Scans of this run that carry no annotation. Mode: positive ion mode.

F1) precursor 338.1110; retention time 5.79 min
m/z (Th),Intensity
83.088,100
92.985,64
103.045,87
125.093,79
291.148,87
307.163,100
311.096,59
319.198,59
328.658,79
334.819,72

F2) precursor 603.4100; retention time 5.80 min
m/z (Th),Intensity
123.009,9
344.744,8
349.193,11
371.764,8
427.462,11
516.335,9
539.266,9
557.291,12
600.363,8
603.408,100

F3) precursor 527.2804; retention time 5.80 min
m/z (Th),Intensity
106.053,10
142.941,100
287.044,10
291.174,10
310.034,9
341.304,16
342.310,22
354.306,13
359.747,11
378.149,15

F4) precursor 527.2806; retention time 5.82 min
m/z (Th),Intensity
106.051,10
140.018,7
142.939,100
263.138,9
321.092,11
341.308,20
392.392,7
462.930,9
483.750,10
508.311,7

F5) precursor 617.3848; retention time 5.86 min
m/z (Th),Intensity
227.928,39
243.939,44
245.936,86
248.914,56
289.948,89
331.955,48
351.964,54
393.979,41
477.995,79
540.010,100

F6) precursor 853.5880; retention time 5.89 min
m/z (Th),Intensity
184.074,9
334.204,10
511.989,9
583.304,9
584.251,14
587.925,10
648.077,9
678.996,9
708.107,11
853.586,100

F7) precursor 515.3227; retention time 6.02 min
m/z (Th),Intensity
202.014,7
239.058,7
265.096,11
314.938,7
368.138,7
451.234,7
462.543,7
485.978,8
513.303,11
515.321,100

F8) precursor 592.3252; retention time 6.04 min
m/z (Th),Intensity
180.101,37
299.134,13
300.142,10
301.155,100
302.159,23
303.169,30
343.167,10
466.239,11
589.297,10
590.303,10

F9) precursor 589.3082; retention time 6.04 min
m/z (Th),Intensity
180.102,48
299.141,51
300.138,14
301.155,100
302.159,27
303.174,31
304.176,15
343.166,23
467.236,11
589.309,11

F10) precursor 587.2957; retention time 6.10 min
m/z (Th),Intensity
180.101,33
239.124,9
299.142,100
300.145,15
301.158,60
303.175,13
343.168,17
404.201,7
464.220,15
466.234,7

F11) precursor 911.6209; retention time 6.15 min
m/z (Th),Intensity
104.111,81
138.058,70
289.911,73
299.144,78
332.671,100
463.248,100
488.763,97
563.115,76
647.284,84
850.096,100

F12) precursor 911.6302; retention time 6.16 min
m/z (Th),Intensity
108.070,8
117.095,5
264.280,12
310.973,8
360.140,5
369.235,5
459.255,6
555.290,5
624.687,6
911.635,100

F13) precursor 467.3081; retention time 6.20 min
m/z (Th),Intensity
95.084,12
258.122,11
262.920,11
296.134,10
331.938,12
369.699,13
398.687,13
438.243,12
464.273,11
467.310,100

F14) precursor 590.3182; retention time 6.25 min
m/z (Th),Intensity
180.102,30
220.185,10
299.142,100
300.145,42
301.155,49
302.154,21
303.172,28
343.169,21
465.226,16
466.236,11

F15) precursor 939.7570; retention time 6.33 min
m/z (Th),Intensity
321.213,9
339.222,49
340.227,8
345.240,16
357.233,55
358.237,7
375.243,23
639.489,100
640.496,40
641.497,9

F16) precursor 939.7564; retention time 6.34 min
m/z (Th),Intensity
321.211,8
339.223,30
345.237,9
357.233,34
358.238,9
375.244,17
376.252,7
639.489,100
640.493,38
641.498,7

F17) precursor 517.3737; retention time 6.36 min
m/z (Th),Intensity
104.095,5
104.111,3
116.072,3
120.986,4
124.987,3
184.074,3
205.917,3
301.974,3
459.246,11
517.373,100

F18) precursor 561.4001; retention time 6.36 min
m/z (Th),Intensity
150.054,4
207.099,4
242.284,5
255.074,5
327.154,4
339.220,4
401.331,4
512.060,4
519.105,4
561.396,100

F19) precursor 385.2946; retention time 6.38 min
m/z (Th),Intensity
236.933,8
242.191,7
249.069,7
283.041,8
285.178,9
321.013,8
339.215,8
367.323,10
383.416,8
385.294,100

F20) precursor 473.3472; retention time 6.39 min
m/z (Th),Intensity
117.090,8
146.114,6
175.136,12
233.178,5
322.919,5
323.073,6
326.687,6
409.821,6
426.186,6
473.346,100

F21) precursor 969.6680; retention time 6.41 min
m/z (Th),Intensity
282.281,7
352.172,6
426.923,8
477.137,8
496.355,6
672.619,6
736.304,6
822.341,6
967.489,6
969.672,100

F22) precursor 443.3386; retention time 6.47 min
m/z (Th),Intensity
163.116,7
165.056,8
165.090,12
166.170,8
286.873,7
311.055,7
357.241,10
414.112,7
441.204,8
443.336,100

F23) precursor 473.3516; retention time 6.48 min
m/z (Th),Intensity
81.072,10
89.059,12
117.091,8
121.101,9
195.006,8
196.062,11
199.130,11
425.800,15
433.237,14
473.350,100

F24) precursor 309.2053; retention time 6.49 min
m/z (Th),Intensity
154.997,9
218.908,6
222.896,8
226.153,8
254.288,8
262.867,6
265.919,6
285.081,7
307.151,14
309.205,100

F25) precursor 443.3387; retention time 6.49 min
m/z (Th),Intensity
91.054,7
100.113,9
133.101,7
136.079,13
336.830,9
338.310,7
408.330,7
441.205,9
441.308,12
443.335,100

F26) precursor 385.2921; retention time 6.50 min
m/z (Th),Intensity
80.947,8
123.046,12
129.053,11
175.094,9
267.127,12
326.076,8
345.746,11
357.220,9
383.322,11
385.291,100

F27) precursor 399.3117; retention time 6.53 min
m/z (Th),Intensity
82.932,4
85.027,7
179.180,4
215.024,5
283.001,4
341.939,4
351.302,5
355.265,5
377.001,5
399.311,100

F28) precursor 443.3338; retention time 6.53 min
m/z (Th),Intensity
101.074,6
154.989,6
165.091,27
215.019,10
241.157,6
266.040,6
333.077,6
389.052,8
441.333,8
443.336,100

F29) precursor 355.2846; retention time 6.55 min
m/z (Th),Intensity
117.081,8
119.086,6
211.115,7
231.091,5
233.076,6
251.279,10
253.162,5
351.317,7
353.226,6
355.280,100

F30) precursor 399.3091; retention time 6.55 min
m/z (Th),Intensity
85.028,17
140.065,6
157.108,5
184.073,7
274.185,7
341.264,7
357.227,6
360.689,7
367.010,7
399.309,100

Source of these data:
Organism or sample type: Homo sapiens
Mass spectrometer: impact
Sample: method: C18 reverse phase, ESI positive, Maxis Impact HD; material: feces; clinical group: healthy; time: day 2; extract: ethanol-water (9:1)
Data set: Malawi Legume Study
Keywords: Stool, metabolomics
